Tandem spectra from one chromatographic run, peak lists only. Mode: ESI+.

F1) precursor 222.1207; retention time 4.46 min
Top (>70%)	131.001,149.012
High (30-70%)	167.023,213.080
Mid (10-30%)	112.992,128.986,157.019,195.071,199.065,217.074

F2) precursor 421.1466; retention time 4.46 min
Top (>70%)	421.147
Mid (10-30%)	419.241
Low (<10%)	222.121,229.145,269.175,287.116,351.184,369.197,387.205,419.208

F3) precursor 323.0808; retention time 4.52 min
Top (>70%)	197.012,215.023
High (30-70%)	179.002
Mid (10-30%)	160.992
Low (<10%)	136.112,196.135,211.029,261.109,295.085,313.096

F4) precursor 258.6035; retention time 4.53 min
Top (>70%)	105.034,215.023
High (30-70%)	163.076,179.002,197.013
Mid (10-30%)	160.992
Low (<10%)	106.037,198.016,211.030,216.027

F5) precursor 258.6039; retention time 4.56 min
Top (>70%)	105.034,215.023
High (30-70%)	179.002,197.013
Mid (10-30%)	160.992,163.076
Low (<10%)	106.037,198.017,216.025,234.954

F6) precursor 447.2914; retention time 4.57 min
Top (>70%)	447.292
Low (<10%)	180.103,197.014,215.023,227.127,251.126,261.112,335.181,445.217,445.270

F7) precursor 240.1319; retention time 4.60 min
Top (>70%)	105.034
Mid (10-30%)	106.037,163.076
Low (<10%)	77.039,95.049,164.079

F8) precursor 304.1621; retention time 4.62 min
Top (>70%)	215.023
High (30-70%)	179.003,197.013,269.106,287.117
Mid (10-30%)	105.034,160.991,231.091,247.087,251.096

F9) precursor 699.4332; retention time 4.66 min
Top (>70%)	387.205
High (30-70%)	369.195
Mid (10-30%)	388.208,699.433
Low (<10%)	287.117,351.183,353.231,367.209,370.199,389.209

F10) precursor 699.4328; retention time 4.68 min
Top (>70%)	387.205
High (30-70%)	369.195
Mid (10-30%)	370.199,388.209,699.432
Low (<10%)	287.117,351.185,353.231,367.209,389.210

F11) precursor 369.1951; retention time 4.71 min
Top (>70%)	247.086,351.184
High (30-70%)	229.074,369.195
Mid (10-30%)	269.106,287.117,333.175,367.208
Low (<10%)	217.076,352.184

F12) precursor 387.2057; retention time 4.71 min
Top (>70%)	247.086,369.195,387.207
High (30-70%)	95.085,173.121,229.076,233.115,287.119,351.185,385.255

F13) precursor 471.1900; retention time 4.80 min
Top (>70%)	245.070,263.080,301.096,471.190
High (30-70%)	261.109,319.106
Mid (10-30%)	180.102,227.059,264.084,469.270

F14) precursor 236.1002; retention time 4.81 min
Top (>70%)	105.034,189.045
High (30-70%)	171.034,209.050,227.059
Mid (10-30%)	107.050,149.011,153.023,201.043,207.056

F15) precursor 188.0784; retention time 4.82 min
Top (>70%)	107.049
Mid (10-30%)	181.016
Low (<10%)	79.056,84.959,98.988,105.043,108.053,121.065,163.010,170.069

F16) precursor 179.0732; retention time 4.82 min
Top (>70%)	107.050
Mid (10-30%)	105.043,163.008
Low (<10%)	91.055,95.050,105.001,109.025,123.011,133.065,174.986

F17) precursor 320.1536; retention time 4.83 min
Top (>70%)	107.049
High (30-70%)	170.068,179.073,188.078,251.096,267.090
Mid (10-30%)	231.070,233.085,249.079
Low (<10%)	108.053

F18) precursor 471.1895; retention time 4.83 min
Top (>70%)	245.070,263.080,301.096,471.189
High (30-70%)	319.106
Mid (10-30%)	107.049,227.060,261.109,302.099,357.136

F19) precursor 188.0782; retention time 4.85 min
Top (>70%)	107.049
Mid (10-30%)	84.960,109.024,170.068,181.018
Low (<10%)	105.001,108.052,123.012,147.080,163.006

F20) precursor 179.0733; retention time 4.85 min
Top (>70%)	107.049
Low (<10%)	77.040,95.050,105.002,105.042,108.053,109.023,132.997,156.976,163.006

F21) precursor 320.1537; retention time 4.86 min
Top (>70%)	107.049
High (30-70%)	170.068,179.074,188.079,251.095,267.091
Mid (10-30%)	231.069,233.086,249.080
Low (<10%)	108.053

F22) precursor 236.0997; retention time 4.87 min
Top (>70%)	189.044,227.060
High (30-70%)	105.034,171.032
Mid (10-30%)	131.002,149.014,153.022,183.032,197.050,209.050

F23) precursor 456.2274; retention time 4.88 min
Top (>70%)	456.227
High (30-70%)	453.274
Mid (10-30%)	245.071,285.117,287.107,409.256,410.255,453.199,454.258
Low (<10%)	180.103

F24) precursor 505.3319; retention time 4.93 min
Top (>70%)	505.333
Mid (10-30%)	503.294
Low (<10%)	121.102,181.124,227.128,251.127,261.111,267.153,387.207,502.278

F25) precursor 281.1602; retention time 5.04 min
Top (>70%)	211.075
Mid (10-30%)	105.034,107.049,133.066,197.060,199.073,212.079,225.090,281.158
Low (<10%)	213.090

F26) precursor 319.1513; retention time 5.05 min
Top (>70%)	319.152
Mid (10-30%)	197.115,211.074
Low (<10%)	105.034,107.049,178.064,196.077,199.074,259.127,317.171

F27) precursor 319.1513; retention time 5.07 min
Top (>70%)	319.151
Mid (10-30%)	197.116,211.075,261.108,317.170
Low (<10%)	105.033,133.102,169.062,196.075,267.096

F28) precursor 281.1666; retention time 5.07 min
Top (>70%)	211.076
High (30-70%)	199.076
Mid (10-30%)	91.055,105.071,107.049,117.071,133.066,212.078,213.092,225.092

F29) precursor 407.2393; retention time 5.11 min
Top (>70%)	407.239
High (30-70%)	263.081,405.225
Mid (10-30%)	309.088
Low (<10%)	243.058,264.084,281.095,333.201,351.181,365.151

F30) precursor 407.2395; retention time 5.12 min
Top (>70%)	407.240
High (30-70%)	405.226
Mid (10-30%)	263.082
Low (<10%)	105.035,181.041,245.065,247.086,281.090,333.204,387.202

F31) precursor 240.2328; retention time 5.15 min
Top (>70%)	240.232
High (30-70%)	105.034
Mid (10-30%)	149.024,163.075,197.013
Low (<10%)	95.048,106.037,183.176,189.043,215.022

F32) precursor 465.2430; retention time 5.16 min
Top (>70%)	463.264,465.249
High (30-70%)	245.078,290.211,463.197,463.233
Mid (10-30%)	149.058,165.091,291.214,462.253

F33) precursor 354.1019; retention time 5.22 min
Top (>70%)	354.101
Mid (10-30%)	93.071,107.088,133.100,135.117,161.134,215.021,245.072,352.186,352.225

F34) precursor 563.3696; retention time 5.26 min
Top (>70%)	563.372
Mid (10-30%)	561.337
Low (<10%)	251.127,261.110,323.180,351.185,447.270,503.293,505.312,560.321

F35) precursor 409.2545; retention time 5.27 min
Top (>70%)	409.256
Mid (10-30%)	245.071,263.079,387.167,407.239
Low (<10%)	180.102,227.060,351.182,369.196,387.202

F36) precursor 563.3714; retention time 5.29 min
Top (>70%)	563.371
Mid (10-30%)	561.337
Low (<10%)	125.096,172.134,249.116,261.108,323.183,447.271,505.310,560.325

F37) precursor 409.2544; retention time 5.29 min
Top (>70%)	409.255
High (30-70%)	407.239
Low (<10%)	119.086,135.080,247.087,257.041,351.185,355.263,369.194,383.172

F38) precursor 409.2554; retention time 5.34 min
Top (>70%)	409.254
Mid (10-30%)	407.238
Low (<10%)	109.101,168.102,180.101,242.069,254.069,269.134,349.140,365.160

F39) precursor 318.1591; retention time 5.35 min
Top (>70%)	180.102
High (30-70%)	224.060,242.070
Mid (10-30%)	206.049
Low (<10%)	120.080,121.089,138.092,181.105,240.055,243.072

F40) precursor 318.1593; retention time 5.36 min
Top (>70%)	180.102
High (30-70%)	224.060,242.070
Mid (10-30%)	181.106,206.049
Low (<10%)	120.081,138.092,225.062,240.054,243.073

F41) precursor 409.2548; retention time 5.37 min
Top (>70%)	409.255
Mid (10-30%)	180.102,407.240
Low (<10%)	168.103,242.071,257.046,269.137,349.143,367.152,397.141

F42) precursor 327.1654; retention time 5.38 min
Top (>70%)	180.102
High (30-70%)	242.070
Mid (10-30%)	181.105,206.049,224.059
Low (<10%)	98.973,121.089,147.116,243.075,269.136

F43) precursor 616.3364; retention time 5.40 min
Top (>70%)	315.167
High (30-70%)	202.084,327.167
Mid (10-30%)	148.073,180.102,316.170
Low (<10%)	328.173,367.154,510.225,613.348

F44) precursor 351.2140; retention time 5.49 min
Top (>70%)	351.212
Mid (10-30%)	91.054,147.116,291.192,317.176,335.188,349.198
Low (<10%)	93.070,133.102,349.236

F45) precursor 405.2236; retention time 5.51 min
Top (>70%)	405.224
High (30-70%)	403.242
Mid (10-30%)	109.100,121.098,155.107,229.143,247.085,269.174,385.185,403.209

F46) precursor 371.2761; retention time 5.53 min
Top (>70%)	371.276
Low (<10%)	93.070,95.087,109.101,135.117,161.133,245.069,353.198,357.275,369.263

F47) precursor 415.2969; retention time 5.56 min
Top (>70%)	415.300
Mid (10-30%)	357.278,413.283
Low (<10%)	119.085,121.102,147.117,353.199,358.281,371.209,413.240

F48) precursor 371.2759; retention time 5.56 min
Top (>70%)	371.275
Mid (10-30%)	109.101,135.117,147.118,161.133,353.197,369.258
Low (<10%)	95.086,159.117,369.192

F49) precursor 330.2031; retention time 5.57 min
Top (>70%)	330.203
Mid (10-30%)	149.060
Low (<10%)	93.069,95.086,105.035,107.084,109.102,119.087,135.115,328.252

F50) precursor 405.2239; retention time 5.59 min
Top (>70%)	309.257,405.224
High (30-70%)	355.263,403.242
Mid (10-30%)	107.087,145.103,215.180,337.251,373.273,403.207

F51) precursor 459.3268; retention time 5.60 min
Top (>70%)	459.327
Mid (10-30%)	457.313
Low (<10%)	249.114,355.255,415.273,416.275,447.238,456.303,457.258,457.373

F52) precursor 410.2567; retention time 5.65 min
Top (>70%)	309.257,355.262
High (30-70%)	145.102,401.251
Mid (10-30%)	215.179,310.261,337.251,356.266,373.273,392.246

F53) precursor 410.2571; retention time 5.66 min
Top (>70%)	309.257,355.263
High (30-70%)	145.102,337.252
Mid (10-30%)	215.179,310.260,356.265,373.273,392.247,401.251

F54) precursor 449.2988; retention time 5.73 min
Top (>70%)	325.251,371.256
High (30-70%)	147.117,353.248
Mid (10-30%)	145.102,326.256,335.236,372.261,445.222,447.263

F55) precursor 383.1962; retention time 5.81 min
Top (>70%)	381.131
High (30-70%)	119.086,213.037
Mid (10-30%)	135.082,229.076,231.089,247.086,335.145,353.201,369.193

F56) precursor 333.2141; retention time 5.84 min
Top (>70%)	229.074,247.085
High (30-70%)	231.089
Mid (10-30%)	109.100,149.060,199.063,211.065,217.076,261.100,331.189

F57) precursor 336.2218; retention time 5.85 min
Top (>70%)	336.221
High (30-70%)	247.085,294.241
Mid (10-30%)	81.071,107.086,211.065,217.074,229.074,259.083,334.207

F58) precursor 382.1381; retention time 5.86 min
Top (>70%)	213.037
High (30-70%)	382.133
Mid (10-30%)	107.085,123.118,259.090,259.167,293.212,335.144,355.180,379.280

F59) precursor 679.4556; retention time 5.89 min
Top (>70%)	679.456
Mid (10-30%)	677.439
Low (<10%)	353.198,365.136,367.207,369.192,371.211,381.128,676.367,677.382

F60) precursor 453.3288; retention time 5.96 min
Top (>70%)	357.277
Mid (10-30%)	337.250,355.261,358.281
Low (<10%)	135.117,195.138,215.178,247.168,261.183,339.266

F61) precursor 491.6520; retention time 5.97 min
Top (>70%)	334.095
High (30-70%)	105.033,149.060,475.103
Mid (10-30%)	215.022,335.098,371.078
Low (<10%)	285.063,389.089,476.107

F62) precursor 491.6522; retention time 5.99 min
Top (>70%)	334.095
High (30-70%)	105.033,149.059,475.103
Mid (10-30%)	335.098,371.078
Low (<10%)	215.022,285.063,389.089,476.106

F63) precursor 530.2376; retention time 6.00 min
Top (>70%)	334.095
High (30-70%)	149.059
Mid (10-30%)	105.033,335.098,475.103,493.112
Low (<10%)	285.063,371.077,389.088,476.107

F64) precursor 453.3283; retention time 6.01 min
Top (>70%)	357.277
High (30-70%)	337.251,355.262
Mid (10-30%)	215.179,247.169,356.267,358.280,373.271
Low (<10%)	147.116,338.253

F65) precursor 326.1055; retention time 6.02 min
Top (>70%)	105.033,149.059
Mid (10-30%)	150.064,199.044
Low (<10%)	95.049,106.035,181.034,207.050,225.061,303.068

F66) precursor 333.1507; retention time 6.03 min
Top (>70%)	149.060
High (30-70%)	105.033
Mid (10-30%)	150.063
Low (<10%)	106.037,160.991,179.001,197.012,215.022

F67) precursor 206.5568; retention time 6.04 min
Top (>70%)	105.034,179.001,197.012
High (30-70%)	160.992
Mid (10-30%)	77.039,95.049
Low (<10%)	106.039,117.001,198.015,202.013

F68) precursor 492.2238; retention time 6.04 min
Top (>70%)	149.060,334.095
High (30-70%)	105.033,475.103
Mid (10-30%)	215.022,285.064,335.098,371.079
Low (<10%)	389.089,476.106

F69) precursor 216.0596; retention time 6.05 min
Top (>70%)	105.034,197.012
High (30-70%)	179.001
Mid (10-30%)	77.039,95.049,160.991
Low (<10%)	106.039,117.001,180.004,184.004

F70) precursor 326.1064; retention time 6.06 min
Top (>70%)	105.033,149.060
Mid (10-30%)	199.042,215.024
Low (<10%)	106.038,150.062,197.015,225.060,245.068,251.080

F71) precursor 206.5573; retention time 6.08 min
Top (>70%)	105.034,197.011
High (30-70%)	160.991,179.001
Mid (10-30%)	77.039,84.960,95.050,116.998,155.038,203.058

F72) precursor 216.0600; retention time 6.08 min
Top (>70%)	105.034,197.012
High (30-70%)	160.991,179.003
Mid (10-30%)	95.049
Low (<10%)	77.039,155.040,173.049,198.016,199.069

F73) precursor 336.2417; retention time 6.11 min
Top (>70%)	105.033,149.059
High (30-70%)	150.063,197.012,215.022
Mid (10-30%)	81.071,106.036,179.002,247.088,285.064

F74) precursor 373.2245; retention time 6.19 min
Top (>70%)	149.059
Mid (10-30%)	105.034,355.213,371.275,373.224
Low (<10%)	150.064,247.087,337.202,371.176,371.238

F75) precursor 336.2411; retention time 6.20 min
Top (>70%)	105.033,247.084
High (30-70%)	95.085,149.060,197.013,229.075,231.090,243.089,261.101,325.204

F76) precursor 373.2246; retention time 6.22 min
Top (>70%)	149.060
High (30-70%)	371.275
Mid (10-30%)	105.033,355.213,373.224
Low (<10%)	95.086,150.063,293.212,337.208,371.184

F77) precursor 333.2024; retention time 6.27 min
Top (>70%)	149.060
Mid (10-30%)	105.034,150.063
Low (<10%)	141.127,197.010,229.071,233.071,247.087,250.941,333.203

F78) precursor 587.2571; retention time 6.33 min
Top (>70%)	587.258
Mid (10-30%)	320.136
Low (<10%)	247.074,261.107,321.141,351.120,401.227,585.241,585.301,585.367

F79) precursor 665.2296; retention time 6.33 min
Top (>70%)	351.119
High (30-70%)	337.104
Mid (10-30%)	338.106,352.122
Low (<10%)	353.127,663.407

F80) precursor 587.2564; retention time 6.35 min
Top (>70%)	587.257
Mid (10-30%)	320.137
Low (<10%)	247.077,321.141,338.147,351.120,401.228,584.359,585.241,585.360

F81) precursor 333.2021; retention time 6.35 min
Top (>70%)	149.060
High (30-70%)	105.033
Mid (10-30%)	150.062,331.187,333.201
Low (<10%)	95.048,95.086,98.977,161.060,197.011

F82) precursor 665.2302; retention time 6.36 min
Top (>70%)	337.103,351.119
Mid (10-30%)	338.106,352.123
Low (<10%)	353.125,663.424

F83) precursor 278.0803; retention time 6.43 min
Top (>70%)	105.034
High (30-70%)	163.026,179.002,197.013,215.022
Mid (10-30%)	95.050,145.018,149.058,181.036,234.952

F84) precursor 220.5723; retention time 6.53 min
Top (>70%)	105.034,197.012,215.023
High (30-70%)	179.002
Mid (10-30%)	77.039,95.049,160.991
Low (<10%)	117.002,216.026,217.072

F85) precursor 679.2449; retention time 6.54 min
Top (>70%)	337.103
High (30-70%)	365.134
Mid (10-30%)	338.106,366.138
Low (<10%)	335.188,339.110,353.197,367.140,659.319,677.331

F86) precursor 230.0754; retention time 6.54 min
Top (>70%)	105.034,215.023
High (30-70%)	179.002,197.013
Mid (10-30%)	95.049,160.992
Low (<10%)	77.038,106.036,117.001,216.026

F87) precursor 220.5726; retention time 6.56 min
Top (>70%)	105.034,215.022
High (30-70%)	179.001,197.011
Mid (10-30%)	77.039,95.049,160.992,217.076
Low (<10%)	199.063,203.058

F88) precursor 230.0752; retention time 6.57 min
Top (>70%)	197.012,215.022
High (30-70%)	105.034,179.001
Mid (10-30%)	95.049,160.991
Low (<10%)	77.038,117.003,198.016,216.026

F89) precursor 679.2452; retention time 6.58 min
Top (>70%)	337.103
High (30-70%)	365.134
Mid (10-30%)	335.188,338.107,366.138
Low (<10%)	339.109,353.199,659.319,676.398,677.331

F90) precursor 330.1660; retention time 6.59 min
Top (>70%)	105.033,149.060
High (30-70%)	197.011,215.023
Mid (10-30%)	179.001,283.121
Low (<10%)	81.070,106.037,163.075,217.074

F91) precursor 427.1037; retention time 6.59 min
Top (>70%)	105.033,427.105
High (30-70%)	163.075,197.012,215.022,365.133
Mid (10-30%)	160.991,179.001,366.139,399.112

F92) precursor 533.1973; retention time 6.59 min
Top (>70%)	105.033,163.075,362.125,503.134
High (30-70%)	504.138,531.354
Mid (10-30%)	215.023,399.111
Low (<10%)	164.077,505.139

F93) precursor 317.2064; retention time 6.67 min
Top (>70%)	149.059
High (30-70%)	105.034
Mid (10-30%)	150.064
Low (<10%)	95.086,106.036,273.136,317.208

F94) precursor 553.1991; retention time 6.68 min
Top (>70%)	149.060,553.200
Mid (10-30%)	105.033,333.093
Low (<10%)	150.063,163.074,193.086,334.097,337.203

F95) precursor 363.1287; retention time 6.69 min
Top (>70%)	105.033
High (30-70%)	163.075
Mid (10-30%)	106.036,164.078,197.011,215.022
Low (<10%)	77.038,160.991,179.001,243.098

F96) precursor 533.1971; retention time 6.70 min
Top (>70%)	105.033,163.075,362.126,503.134
High (30-70%)	399.109
Mid (10-30%)	215.022,301.108,381.099,504.137,521.144

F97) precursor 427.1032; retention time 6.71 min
Top (>70%)	105.033,215.023
High (30-70%)	163.075,179.001,197.012,337.204,365.134,399.109,427.103
Mid (10-30%)	323.079

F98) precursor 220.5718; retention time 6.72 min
Top (>70%)	105.034,215.022
High (30-70%)	179.001,197.011
Mid (10-30%)	95.049,160.990
Low (<10%)	77.038,106.037,198.013,216.026

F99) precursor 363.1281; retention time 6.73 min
Top (>70%)	105.033
High (30-70%)	163.075
Mid (10-30%)	106.037,164.078,179.001,197.012,215.022
Low (<10%)	95.049,160.991,243.098

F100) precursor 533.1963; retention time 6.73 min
Top (>70%)	105.033,163.075,362.125,503.133
High (30-70%)	301.108,399.108
Mid (10-30%)	164.078,381.098,504.136,521.143

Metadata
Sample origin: Homo sapiens
MS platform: impact
Material: Stool
Method: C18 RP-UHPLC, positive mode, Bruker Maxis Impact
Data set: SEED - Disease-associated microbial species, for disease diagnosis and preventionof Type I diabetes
